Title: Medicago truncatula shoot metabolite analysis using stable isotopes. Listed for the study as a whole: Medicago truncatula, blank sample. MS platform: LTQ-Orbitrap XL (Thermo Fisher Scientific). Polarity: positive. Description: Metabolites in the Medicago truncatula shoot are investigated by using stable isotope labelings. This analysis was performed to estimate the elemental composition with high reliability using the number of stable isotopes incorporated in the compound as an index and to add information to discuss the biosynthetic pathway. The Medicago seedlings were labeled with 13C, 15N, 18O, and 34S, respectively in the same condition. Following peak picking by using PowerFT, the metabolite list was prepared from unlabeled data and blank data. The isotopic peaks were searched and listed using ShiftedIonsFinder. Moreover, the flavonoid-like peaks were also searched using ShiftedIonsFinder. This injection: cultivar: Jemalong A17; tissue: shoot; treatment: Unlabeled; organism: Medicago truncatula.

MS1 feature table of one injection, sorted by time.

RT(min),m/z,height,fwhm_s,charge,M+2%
26.95,1386.656,2.0e5,9,1,-
26.95,946.466,1.6e5,9,1,-
26.95,829.460,1.0e5,9,1,-
26.99,483.148,4.2e5,9,1,-
26.99,1254.614,3.2e5,11,1,27
26.99,461.166,2.9e5,11,1,-
26.99,1237.587,1.4e5,11,1,34
26.99,1282.645,1.2e5,11,1,-
26.99,350.218,1.1e5,30,1,-
27.03,664.376,4.3e5,9,1,-
27.03,692.408,1.4e5,9,-,-
27.03,792.403,1.4e5,9,1,-
27.03,669.332,1.1e5,9,-,-
27.03,428.286,1.1e5,11,-,-
27.03,707.183,1.1e5,11,1,-
27.03,383.228,1.1e5,11,-,-
27.06,692.330,2.5e5,10,1,-
27.06,664.299,2.0e5,10,1,-
27.10,524.204,5.8e5,10,1,-
27.10,580.240,1.3e5,8,1,-
27.10,800.335,1.1e5,8,-,-
27.13,186.957,1.1e5,11,-,-
27.13,175.119,1.0e5,9,-,-
27.16,249.061,5.5e5,9,1,-
27.16,231.050,2.8e5,9,-,-
27.16,498.256,2.7e5,11,1,64
27.16,987.464,2.1e5,7,1,-
27.16,1010.540,2.1e5,7,1,-
27.16,615.298,2.0e5,7,1,-
27.16,527.209,1.7e5,11,1,-
27.16,261.099,1.7e5,11,2,-
27.16,526.287,1.6e5,9,1,-
27.16,556.334,1.2e5,9,-,-
27.16,522.196,1.0e5,11,1,-
27.16,127.039,1.0e5,9,-,-
27.16,965.482,1.0e5,7,-,-
27.19,700.428,2.9e5,9,1,-
27.19,1062.514,1.7e5,9,1,-
27.19,728.459,1.0e5,7,1,-
27.22,1150.603,2.6e5,9,1,25
27.22,1122.572,1.6e5,11,1,19
27.22,1105.581,1.1e5,9,1,-
27.25,602.267,2.8e5,9,-,-
27.25,356.228,1.6e5,9,-,-
27.25,646.329,1.5e5,9,-,-
27.25,361.184,1.1e5,9,-,-
27.25,630.298,1.1e5,9,-,-
27.25,1127.527,1.1e5,9,1,-
27.25,1070.524,1.0e5,9,-,-
27.28,1020.576,1.8e5,9,1,-
27.28,274.202,1.4e5,13,-,-
27.28,1120.555,1.1e5,11,1,-
27.28,980.414,9.8e4,15,1,-
27.31,609.208,3.6e5,9,-,-
27.31,1268.593,2.5e5,7,1,27
27.31,571.261,2.0e5,9,1,-
27.31,1148.551,1.9e5,9,1,-
27.31,1186.572,1.8e5,7,-,-
27.31,351.129,1.5e5,9,-,-
27.31,305.107,1.2e5,9,-,-
27.31,615.225,1.1e5,9,-,-
27.31,395.119,1.1e5,9,-,-
27.31,369.140,1.0e5,11,-,-
27.31,1296.625,9.9e4,7,1,-
27.34,485.312,6.6e5,9,1,-
27.34,548.380,4.7e5,9,1,-
27.34,610.214,3.9e5,7,1,-
27.34,484.276,2.4e5,7,-,-
27.34,520.349,2.2e5,9,1,-
27.34,587.138,1.6e5,9,1,-
27.34,456.245,1.6e5,9,1,-
27.34,461.200,1.6e5,9,-,-
27.34,525.304,1.5e5,11,1,-
27.34,323.259,1.3e5,11,1,-
27.34,305.248,1.1e5,21,1,-
27.34,703.314,1.0e5,9,-,-
27.37,769.162,2.7e5,10,1,-
27.40,516.302,5.8e5,10,1,-
27.40,680.402,4.2e5,8,1,-
27.40,501.322,2.2e5,10,1,-
27.40,1254.614,2.0e5,10,1,23
27.40,1004.508,1.5e5,10,1,17
27.40,663.375,1.5e5,10,-,-
27.40,544.334,1.4e5,8,-,-
27.40,348.166,1.4e5,10,-,-
27.40,589.323,1.2e5,12,-,-
27.44,207.159,5.0e5,12,1,-
27.44,602.303,4.6e5,8,1,-
27.44,224.186,2.7e5,12,1,-
27.44,579.227,2.5e5,8,1,-
27.44,560.329,2.0e5,8,-,-
27.48,1136.551,4.2e5,11,1,22
27.48,1237.587,2.1e5,9,-,-
27.48,1119.524,1.8e5,11,-,-
27.48,665.283,1.1e5,13,1,-
27.48,1164.582,1.0e5,11,1,-
27.51,957.471,5.6e5,9,1,15
27.51,1243.537,5.4e5,11,1,22
27.51,503.338,4.2e5,9,1,-
27.51,679.370,3.6e5,9,1,-
